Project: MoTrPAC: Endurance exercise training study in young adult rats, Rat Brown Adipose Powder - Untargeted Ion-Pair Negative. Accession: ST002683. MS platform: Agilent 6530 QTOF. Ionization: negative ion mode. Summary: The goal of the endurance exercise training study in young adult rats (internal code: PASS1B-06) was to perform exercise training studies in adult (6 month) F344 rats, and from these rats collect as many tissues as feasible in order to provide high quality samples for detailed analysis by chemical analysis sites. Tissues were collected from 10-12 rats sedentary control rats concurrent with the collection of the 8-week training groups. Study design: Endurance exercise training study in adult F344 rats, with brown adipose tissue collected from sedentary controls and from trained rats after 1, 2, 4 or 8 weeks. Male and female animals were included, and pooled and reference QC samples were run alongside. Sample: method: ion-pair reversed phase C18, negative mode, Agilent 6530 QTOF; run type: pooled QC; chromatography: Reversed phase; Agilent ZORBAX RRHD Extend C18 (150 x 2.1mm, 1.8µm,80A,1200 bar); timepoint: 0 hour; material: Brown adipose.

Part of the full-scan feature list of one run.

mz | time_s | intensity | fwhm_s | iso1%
454.900 | 157 | 2.4e3 | 14 | -
214.859 | 157 | 2.3e3 | 23 | -
740.942 | 157 | 2.2e3 | 13 | -
611.920 | 157 | 2.1e3 | 19 | -
532.978 | 157 | 2.1e3 | 14 | -
634.949 | 157 | 1.9e3 | 18 | -
498.982 | 158 | 6.1e3 | 16 | 19
400.978 | 158 | 5.2e3 | 22 | -
296.899 | 158 | 4.9e3 | 17 | -
532.923 | 158 | 4.0e3 | 20 | -
614.922 | 158 | 3.7e3 | 16 | -
552.885 | 158 | 3.4e3 | 20 | -
550.888 | 158 | 2.9e3 | 23 | -
634.885 | 158 | 2.5e3 | 15 | -
173.013 | 158 | 2.5e3 | 15 | -
478.880 | 158 | 2.4e3 | 12 | -
530.912 | 158 | 2.2e3 | 9 | -
478.975 | 158 | 2.2e3 | 11 | -
608.906 | 158 | 2.1e3 | 30 | -
694.908 | 158 | 2.0e3 | 10 | -
596.952 | 158 | 2.0e3 | 13 | -
696.983 | 158 | 2.0e3 | 14 | -
540.000 | 158 | 2.0e3 | 12 | -
744.990 | 158 | 1.9e3 | 14 | -
598.957 | 159 | 5.2e3 | 14 | 33
616.925 | 159 | 3.5e3 | 17 | -
396.876 | 159 | 3.5e3 | 19 | -
472.864 | 159 | 2.7e3 | 20 | -
636.883 | 159 | 2.6e3 | 10 | -
464.016 | 159 | 2.5e3 | 13 | -
762.960 | 159 | 2.3e3 | 9 | -
644.982 | 159 | 2.2e3 | 11 | -
531.976 | 159 | 2.1e3 | 7 | -
607.899 | 159 | 1.9e3 | 10 | -
353.962 | 159 | 1.9e3 | 23 | -
390.859 | 160 | 4.8e3 | 17 | -
387.026 | 160 | 4.4e3 | 17 | -
435.964 | 160 | 3.9e3 | 20 | -
511.951 | 160 | 3.9e3 | 19 | -
223.020 | 160 | 3.1e3 | 17 | -
674.941 | 160 | 3.0e3 | 15 | -
692.912 | 160 | 2.1e3 | 11 | -
626.877 | 160 | 1.9e3 | 17 | -
512.937 | 161 | 2.7e3 | 14 | 55
538.925 | 161 | 2.1e3 | 19 | -
270.942 | 161 | 2.1e3 | 77 | -
605.911 | 161 | 2.0e3 | 18 | -
230.870 | 161 | 2.0e3 | 24 | -
470.877 | 161 | 2.0e3 | 5 | -
214.896 | 161 | 1.9e3 | 18 | -
374.926 | 162 | 3.4e3 | 19 | -
514.955 | 162 | 2.4e3 | 28 | -
628.873 | 162 | 2.1e3 | 20 | -
608.913 | 162 | 2.1e3 | 9 | -
530.919 | 162 | 2.1e3 | 6 | -
531.918 | 162 | 2.1e3 | 19 | -
432.954 | 162 | 2.0e3 | 41 | -
354.944 | 162 | 1.9e3 | 5 | -
496.935 | 162 | 1.9e3 | 13 | -
218.007 | 163 | 3.4e3 | 22 | -
421.001 | 163 | 2.6e3 | 18 | -
436.073 | 163 | 2.0e3 | 28 | -
450.923 | 164 | 3.0e3 | 75 | -
580.932 | 164 | 2.1e3 | 14 | -
338.999 | 169 | 2.2e3 | 24 | -
332.982 | 169 | 1.8e3 | 12 | -
982.004 | 171 | 2.3e3 | 24 | -
438.971 | 176 | 2.6e3 | 35 | -
245.001 | 179 | 1.9e3 | 9 | -
327.005 | 181 | 4.1e3 | 11 | -
307.018 | 181 | 2.6e3 | 12 | -
329.000 | 181 | 2.0e3 | 11 | -
491.009 | 181 | 1.9e3 | 7 | -
411.040 | 181 | 1.9e3 | 8 | -
287.050 | 182 | 4.5e3 | 13 | -
369.053 | 182 | 3.5e3 | 10 | -
409.007 | 182 | 3.4e3 | 12 | -
502.968 | 183 | 2.5e3 | 9 | -
469.028 | 183 | 1.9e3 | 15 | -
211.064 | 184 | 3.2e3 | 10 | -
484.989 | 184 | 2.0e3 | 7 | -
305.022 | 185 | 7.0e3 | 15 | -
117.929 | 187 | 4.2e3 | 35 | -
658.931 | 187 | 1.8e3 | 14 | -
587.002 | 188 | 2.2e3 | 38 | -
484.980 | 189 | 1.9e3 | 6 | -
452.918 | 190 | 2.6e3 | 34 | -
115.921 | 190 | 2.6e3 | 9 | -
100.933 | 190 | 2.1e3 | 42 | -
593.952 | 190 | 2.1e3 | 23 | -
628.878 | 190 | 2.0e3 | 24 | -
560.954 | 190 | 1.9e3 | 8 | -
413.985 | 190 | 1.8e3 | 6 | -
410.938 | 191 | 3.7e3 | 47 | -
296.096 | 191 | 2.6e3 | 9 | -
452.921 | 191 | 2.4e3 | 19 | -
468.884 | 191 | 2.2e3 | 35 | -
349.940 | 191 | 2.0e3 | 20 | -
505.000 | 192 | 4.2e3 | 46 | -
132.924 | 192 | 4.0e3 | 23 | -
529.923 | 192 | 3.9e3 | 40 | -
518.951 | 192 | 3.7e3 | 39 | -
611.922 | 192 | 2.4e3 | 26 | -
652.922 | 192 | 2.2e3 | 10 | -
472.868 | 192 | 2.1e3 | 22 | -
232.976 | 193 | 3.5e3 | 45 | -
616.931 | 193 | 2.7e3 | 30 | -
554.875 | 193 | 2.5e3 | 16 | -
700.926 | 193 | 1.8e3 | 16 | -
534.923 | 194 | 3.6e3 | 44 | -
352.948 | 194 | 3.3e3 | 31 | -
600.955 | 194 | 2.9e3 | 12 | -
472.863 | 194 | 2.6e3 | 34 | -
618.921 | 194 | 2.3e3 | 32 | -
392.856 | 194 | 2.1e3 | 17 | -
490.831 | 194 | 2.0e3 | 18 | -
376.922 | 194 | 1.8e3 | 31 | -
656.952 | 195 | 2.9e3 | 9 | -
522.971 | 195 | 2.6e3 | 40 | -
658.941 | 195 | 2.3e3 | 13 | -
698.935 | 195 | 1.9e3 | 28 | -
516.955 | 196 | 6.5e3 | 41 | 31
340.994 | 196 | 6.1e3 | 42 | -
429.949 | 196 | 4.2e3 | 41 | 25
574.949 | 196 | 4.2e3 | 42 | -
413.983 | 196 | 2.0e3 | 33 | -
634.884 | 196 | 1.8e3 | 13 | -
532.926 | 197 | 2.9e3 | 29 | -
680.962 | 197 | 2.6e3 | 20 | -
353.962 | 197 | 2.5e3 | 38 | -
612.911 | 197 | 1.8e3 | 10 | -
511.951 | 198 | 3.9e3 | 40 | -
378.905 | 198 | 2.8e3 | 30 | -
374.892 | 198 | 2.0e3 | 42 | -
634.934 | 198 | 1.9e3 | 13 | -
600.943 | 198 | 1.9e3 | 7 | -
716.925 | 198 | 1.8e3 | 11 | -
434.951 | 199 | 5.9e3 | 75 | -
416.980 | 199 | 5.5e3 | 41 | -
612.904 | 199 | 1.9e3 | 22 | -
734.911 | 199 | 1.9e3 | 22 | 66
640.946 | 199 | 1.8e3 | 10 | -
440.969 | 200 | 3.6e3 | 55 | -
536.916 | 200 | 2.6e3 | 32 | -
458.967 | 200 | 2.1e3 | 9 | -
507.925 | 200 | 2.0e3 | 15 | -
481.986 | 200 | 1.9e3 | 31 | -
446.905 | 200 | 1.9e3 | 41 | -
258.991 | 200 | 1.9e3 | 39 | -
552.885 | 201 | 2.6e3 | 42 | -
512.937 | 202 | 2.1e3 | 26 | -
422.997 | 204 | 7.4e3 | 43 | -
658.940 | 204 | 2.4e3 | 21 | -
484.972 | 204 | 1.9e3 | 30 | -
605.912 | 205 | 2.1e3 | 19 | -
234.865 | 207 | 3.2e3 | 22 | -
159.940 | 207 | 2.9e3 | 38 | -
600.954 | 207 | 2.1e3 | 19 | -
428.933 | 207 | 1.8e3 | 41 | -
517.964 | 208 | 2.6e3 | 16 | -
528.907 | 208 | 2.1e3 | 28 | -
447.921 | 209 | 3.8e3 | 41 | -
176.988 | 209 | 2.8e3 | 21 | -
640.956 | 209 | 2.1e3 | 21 | -
118.925 | 211 | 4.4e3 | 20 | -
334.977 | 211 | 4.2e3 | 41 | -
656.953 | 211 | 2.5e3 | 10 | -
442.969 | 213 | 2.0e3 | 12 | -
470.882 | 213 | 1.9e3 | 16 | -
235.978 | 215 | 2.2e3 | 47 | -
202.987 | 215 | 2.1e3 | 39 | -
573.963 | 215 | 1.8e3 | 33 | -
572.835 | 216 | 2.1e3 | 27 | -
610.909 | 217 | 2.5e3 | 40 | -
554.872 | 217 | 2.2e3 | 25 | -
455.994 | 218 | 2.4e3 | 41 | -
517.958 | 218 | 2.1e3 | 13 | -
358.965 | 218 | 2.0e3 | 11 | -
540.971 | 219 | 2.7e3 | 40 | -
611.919 | 219 | 2.3e3 | 7 | -
431.944 | 219 | 2.0e3 | 16 | -
415.979 | 219 | 2.0e3 | 30 | -
448.919 | 219 | 1.9e3 | 14 | -
232.869 | 220 | 5.9e3 | 52 | -
314.872 | 220 | 2.8e3 | 40 | -
507.065 | 220 | 2.4e3 | 4 | -
593.950 | 220 | 2.3e3 | 10 | -
367.915 | 220 | 2.2e3 | 41 | -
692.914 | 220 | 2.1e3 | 41 | -
383.013 | 220 | 2.1e3 | 8 | -
491.965 | 220 | 2.1e3 | 30 | -
373.990 | 220 | 1.9e3 | 32 | -
347.946 | 221 | 4.3e3 | 40 | -
425.062 | 221 | 4.0e3 | 5 | -
349.077 | 221 | 3.4e3 | 7 | -
531.920 | 221 | 2.6e3 | 40 | -
251.974 | 221 | 2.5e3 | 21 | -
201.957 | 221 | 2.5e3 | 39 | -
406.991 | 221 | 2.1e3 | 5 | -
102.976 | 221 | 2.0e3 | 19 | -
572.940 | 221 | 1.9e3 | 13 | -
443.035 | 222 | 3.7e3 | 5 | -
580.977 | 222 | 2.8e3 | 4 | -
349.939 | 222 | 2.0e3 | 16 | -
390.964 | 222 | 1.9e3 | 44 | -
497.981 | 222 | 1.9e3 | 41 | -
408.020 | 223 | 2.4e3 | 4 | -
244.014 | 224 | 3.1e3 | 11 | -
414.126 | 226 | 4.3e3 | 7 | 33
522.062 | 226 | 4.0e3 | 7 | 25
151.063 | 226 | 3.4e3 | 6 | -
354.033 | 226 | 2.9e3 | 6 | -
537.028 | 226 | 2.8e3 | 5 | -
425.992 | 226 | 2.7e3 | 12 | -
359.045 | 226 | 2.4e3 | 8 | -
349.019 | 227 | 7.0e3 | 6 | -
353.028 | 227 | 6.7e3 | 9 | -
337.063 | 227 | 6.5e3 | 7 | -
320.098 | 227 | 5.7e3 | 7 | -
168.028 | 227 | 5.0e3 | 10 | -
371.000 | 227 | 4.7e3 | 7 | -
183.971 | 227 | 4.3e3 | 6 | -
515.045 | 227 | 4.3e3 | 5 | 48
351.020 | 227 | 3.4e3 | 5 | -
540.034 | 227 | 3.3e3 | 7 | 27
102.057 | 227 | 2.8e3 | 6 | -
201.980 | 227 | 2.6e3 | 7 | -
538.029 | 227 | 2.4e3 | 5 | -
725.035 | 227 | 2.1e3 | 5 | -
700.044 | 227 | 2.0e3 | 6 | 60
723.031 | 227 | 2.0e3 | 6 | -
347.017 | 228 | 3.5e3 | 6 | -
500.080 | 228 | 2.9e3 | 7 | -
258.980 | 228 | 2.9e3 | 6 | -
336.063 | 228 | 2.4e3 | 5 | -
909.033 | 228 | 2.1e3 | 4 | 62
448.944 | 228 | 2.1e3 | 5 | -
372.999 | 228 | 2.1e3 | 7 | -
214.989 | 228 | 2.0e3 | 9 | -
261.987 | 229 | 4.0e3 | 10 | -
343.990 | 229 | 2.0e3 | 10 | -
722.030 | 229 | 1.9e3 | 6 | -
259.986 | 229 | 1.8e3 | 4 | -
419.976 | 230 | 2.0e3 | 11 | -
366.998 | 231 | 2.4e3 | 29 | -
263.991 | 231 | 1.9e3 | 12 | -
507.995 | 231 | 1.9e3 | 3 | -
402.003 | 231 | 1.9e3 | 12 | -
385.009 | 232 | 2.0e3 | 13 | -
449.919 | 233 | 1.9e3 | 6 | -
134.895 | 234 | 3.3e3 | 17 | -
394.961 | 235 | 3.6e3 | 32 | -
425.062 | 235 | 3.4e3 | 10 | -
176.988 | 235 | 2.4e3 | 27 | -
440.027 | 235 | 2.2e3 | 8 | -
130.944 | 236 | 5.2e3 | 31 | -
349.077 | 236 | 3.3e3 | 9 | -
443.035 | 236 | 2.9e3 | 12 | -
576.943 | 236 | 2.4e3 | 10 | 47
406.992 | 236 | 1.9e3 | 10 | -
640.956 | 236 | 1.9e3 | 15 | -
600.954 | 237 | 2.2e3 | 15 | -
422.932 | 237 | 2.0e3 | 22 | -
498.983 | 238 | 5.2e3 | 27 | -
334.977 | 238 | 2.7e3 | 28 | -
476.962 | 238 | 2.7e3 | 9 | -
656.952 | 238 | 2.4e3 | 24 | -
383.014 | 238 | 2.2e3 | 9 | -
370.921 | 238 | 2.1e3 | 20 | -
415.980 | 238 | 2.1e3 | 34 | -
530.921 | 238 | 1.9e3 | 13 | -
232.870 | 238 | 5.2e3 | 32 | -
400.979 | 238 | 3.6e3 | 28 | -
448.918 | 238 | 2.0e3 | 18 | -
316.979 | 239 | 7.1e3 | 37 | 16
434.951 | 239 | 5.2e3 | 29 | -
422.997 | 239 | 4.9e3 | 28 | -
352.948 | 239 | 2.6e3 | 28 | -
522.970 | 239 | 2.3e3 | 26 | -
305.024 | 239 | 2.2e3 | 29 | -
452.921 | 239 | 2.0e3 | 28 | -
512.944 | 239 | 1.8e3 | 10 | -
550.889 | 240 | 2.4e3 | 28 | -
532.917 | 240 | 2.3e3 | 7 | -
692.916 | 240 | 2.2e3 | 26 | -
556.970 | 241 | 5.6e3 | 26 | -
463.012 | 241 | 4.9e3 | 28 | -
450.922 | 241 | 2.9e3 | 18 | -
694.913 | 241 | 1.9e3 | 16 | -
456.995 | 242 | 5.1e3 | 27 | -
340.994 | 242 | 4.9e3 | 28 | -
538.998 | 242 | 2.9e3 | 28 | -
614.913 | 242 | 2.0e3 | 10 | -
536.918 | 242 | 2.0e3 | 25 | -
392.965 | 243 | 7.1e3 | 30 | -
558.964 | 243 | 3.4e3 | 27 | -
518.953 | 243 | 2.7e3 | 28 | -
616.931 | 243 | 2.5e3 | 28 | -
554.874 | 243 | 2.0e3 | 26 | -
480.985 | 244 | 5.5e3 | 29 | -
631.954 | 244 | 1.9e3 | 30 | -
505.000 | 245 | 3.5e3 | 25 | -
381.009 | 246 | 7.8e3 | 28 | 21
534.923 | 246 | 2.8e3 | 23 | -
491.964 | 246 | 2.5e3 | 24 | -
210.923 | 246 | 2.2e3 | 21 | -
514.953 | 246 | 2.0e3 | 26 | -
512.937 | 246 | 2.0e3 | 17 | -
732.926 | 246 | 1.9e3 | 17 | -
374.992 | 247 | 6.8e3 | 29 | 17
429.949 | 247 | 5.3e3 | 28 | -
516.955 | 247 | 5.1e3 | 28 | 42
525.899 | 247 | 2.7e3 | 24 | -
552.887 | 247 | 2.3e3 | 28 | -
234.865 | 247 | 2.2e3 | 30 | -
693.923 | 247 | 2.0e3 | 23 | -
511.952 | 248 | 4.6e3 | 28 | -
435.965 | 248 | 4.4e3 | 28 | -
416.980 | 248 | 3.8e3 | 29 | -
440.969 | 248 | 2.7e3 | 28 | -
314.872 | 248 | 2.2e3 | 27 | -
610.909 | 248 | 2.1e3 | 28 | -
374.892 | 248 | 1.9e3 | 28 | -
492.946 | 249 | 3.2e3 | 32 | -
611.925 | 249 | 2.7e3 | 27 | -
605.910 | 249 | 2.7e3 | 29 | -
450.917 | 249 | 2.5e3 | 14 | -
593.951 | 249 | 2.5e3 | 26 | -
573.965 | 249 | 2.4e3 | 26 | -
436.952 | 249 | 2.4e3 | 25 | -
658.940 | 249 | 2.4e3 | 28 | -
528.909 | 249 | 2.1e3 | 23 | -
532.922 | 250 | 2.6e3 | 30 | -
687.912 | 250 | 2.4e3 | 21 | -
378.904 | 250 | 2.3e3 | 27 | -
640.963 | 250 | 2.1e3 | 9 | -
574.948 | 251 | 4.6e3 | 30 | -
159.940 | 251 | 3.5e3 | 27 | -
598.957 | 251 | 3.4e3 | 27 | -
390.860 | 251 | 2.9e3 | 28 | -
510.936 | 251 | 2.7e3 | 29 | -
449.915 | 251 | 2.5e3 | 18 | -
632.955 | 251 | 2.2e3 | 26 | -
396.876 | 251 | 2.2e3 | 27 | -
587.938 | 251 | 2.1e3 | 30 | -
580.985 | 252 | 3.3e3 | 27 | -
494.935 | 252 | 3.1e3 | 27 | -
349.939 | 252 | 2.2e3 | 21 | -
472.866 | 252 | 2.1e3 | 26 | -
652.924 | 252 | 2.1e3 | 10 | -
650.926 | 252 | 2.0e3 | 29 | -
729.896 | 252 | 1.8e3 | 22 | -
476.964 | 253 | 3.9e3 | 27 | -
576.938 | 253 | 3.6e3 | 24 | -
431.942 | 253 | 2.8e3 | 26 | -
562.986 | 254 | 2.3e3 | 28 | -
430.947 | 254 | 2.1e3 | 11 | -
530.916 | 254 | 2.0e3 | 17 | -
363.922 | 254 | 2.0e3 | 33 | -
607.903 | 254 | 1.9e3 | 27 | -
572.840 | 254 | 1.9e3 | 18 | -
613.918 | 254 | 1.9e3 | 15 | -
474.968 | 255 | 7.0e3 | 30 | -
638.971 | 255 | 2.7e3 | 28 | -
296.900 | 255 | 2.6e3 | 30 | -
674.944 | 255 | 2.4e3 | 24 | -
374.925 | 255 | 2.3e3 | 26 | -
507.927 | 255 | 2.1e3 | 29 | -
592.940 | 256 | 2.9e3 | 26 | -
370.921 | 257 | 2.0e3 | 11 | -
100.933 | 257 | 1.8e3 | 36 | -
368.923 | 258 | 3.3e3 | 32 | -
124.008 | 258 | 2.8e3 | 13 | -
394.005 | 259 | 1.9e3 | 9 | -
282.085 | 260 | 2.0e3 | 6 | -
132.030 | 261 | 4.9e3 | 5 | -
199.851 | 261 | 2.9e3 | 30 | -
287.050 | 261 | 2.9e3 | 5 | -
312.001 | 261 | 1.9e3 | 9 | -
229.998 | 262 | 4.2e3 | 8 | -
303.014 | 262 | 2.9e3 | 6 | -
386.987 | 262 | 2.3e3 | 7 | -
405.961 | 262 | 1.9e3 | 6 | -
266.946 | 266 | 5.3e3 | 9 | -
364.966 | 267 | 3.7e3 | 10 | -
335.049 | 267 | 3.6e3 | 8 | -
300.953 | 267 | 2.0e3 | 12 | -
373.026 | 269 | 3.1e3 | 5 | -
166.012 | 269 | 2.7e3 | 9 | -
325.010 | 270 | 3.4e3 | 9 | -
389.021 | 270 | 1.9e3 | 6 | -
380.958 | 271 | 2.3e3 | 11 | -
322.935 | 271 | 1.8e3 | 6 | -
298.956 | 271 | 1.8e3 | 8 | -
423.002 | 272 | 4.0e3 | 18 | -
531.922 | 272 | 2.8e3 | 7 | -
342.984 | 272 | 2.4e3 | 15 | -
592.938 | 273 | 2.1e3 | 16 | -
616.925 | 273 | 2.0e3 | 15 | -
365.135 | 274 | 3.7e3 | 10 | -
